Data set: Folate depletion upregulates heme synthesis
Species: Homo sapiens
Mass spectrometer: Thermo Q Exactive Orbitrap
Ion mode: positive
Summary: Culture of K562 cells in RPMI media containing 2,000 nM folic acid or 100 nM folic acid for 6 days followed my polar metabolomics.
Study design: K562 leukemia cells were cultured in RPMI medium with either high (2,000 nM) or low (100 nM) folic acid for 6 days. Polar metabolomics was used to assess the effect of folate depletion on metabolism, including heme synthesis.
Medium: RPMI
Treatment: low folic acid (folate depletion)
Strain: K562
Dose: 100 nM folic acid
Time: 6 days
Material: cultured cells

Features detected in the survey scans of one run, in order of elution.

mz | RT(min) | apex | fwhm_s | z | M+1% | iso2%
176.038 | 11.05 | 1.2e5 | 11 | - | - | -
619.947 | 11.05 | 1.2e5 | 9 | - | - | -
226.056 | 11.08 | 5.8e5 | 15 | - | - | -
260.197 | 11.08 | 3.0e5 | 22 | - | - | -
393.078 | 11.12 | 8.9e5 | 15 | 1 | 13 | -
481.124 | 11.12 | 6.2e5 | 17 | 1 | 18 | -
269.041 | 11.12 | 6.0e5 | 13 | - | - | -
195.977 | 11.12 | 3.4e5 | 13 | - | - | -
366.096 | 11.12 | 3.2e5 | 11 | - | - | -
178.951 | 11.12 | 3.1e5 | 13 | - | - | -
589.045 | 11.12 | 2.3e5 | 15 | - | - | -
358.041 | 11.12 | 2.1e5 | 17 | - | - | -
246.985 | 11.12 | 1.9e5 | 15 | - | - | -
314.099 | 11.12 | 1.9e5 | 11 | - | - | -
205.155 | 11.12 | 1.1e5 | 13 | - | - | -
426.992 | 11.12 | 1.1e5 | 11 | - | - | -
340.088 | 11.12 | 1.1e5 | 13 | - | - | -
766.853 | 11.12 | 9.8e4 | 9 | - | - | -
710.508 | 11.16 | 9.8e5 | 35 | - | - | -
372.545 | 11.16 | 7.9e5 | 15 | 2 | 29 | -
744.083 | 11.16 | 6.6e5 | 13 | 1 | 27 | -
305.062 | 11.16 | 5.4e5 | 13 | - | - | -
710.651 | 11.16 | 4.6e5 | 37 | - | - | -
828.759 | 11.16 | 3.9e5 | 33 | - | - | -
301.067 | 11.16 | 3.8e5 | 15 | - | - | -
421.109 | 11.16 | 3.0e5 | 15 | - | - | -
993.507 | 11.16 | 2.9e5 | 35 | - | - | -
707.000 | 11.16 | 2.1e5 | 11 | - | - | -
713.076 | 11.16 | 1.8e5 | 35 | - | - | -
376.051 | 11.16 | 1.6e5 | 20 | - | - | -
207.061 | 11.16 | 1.5e5 | 15 | - | - | -
398.033 | 11.16 | 1.5e5 | 13 | - | - | -
527.130 | 11.16 | 1.5e5 | 11 | - | - | -
212.017 | 11.16 | 1.5e5 | 9 | - | - | -
509.119 | 11.16 | 1.4e5 | 13 | - | - | -
78.897 | 11.16 | 1.2e5 | 30 | - | - | -
160.024 | 11.16 | 1.1e5 | 9 | - | - | -
214.180 | 11.16 | 1.1e5 | 417 | - | - | -
437.134 | 11.16 | 1.0e5 | 19 | - | - | -
828.257 | 11.19 | 1.5e6 | 30 | - | - | -
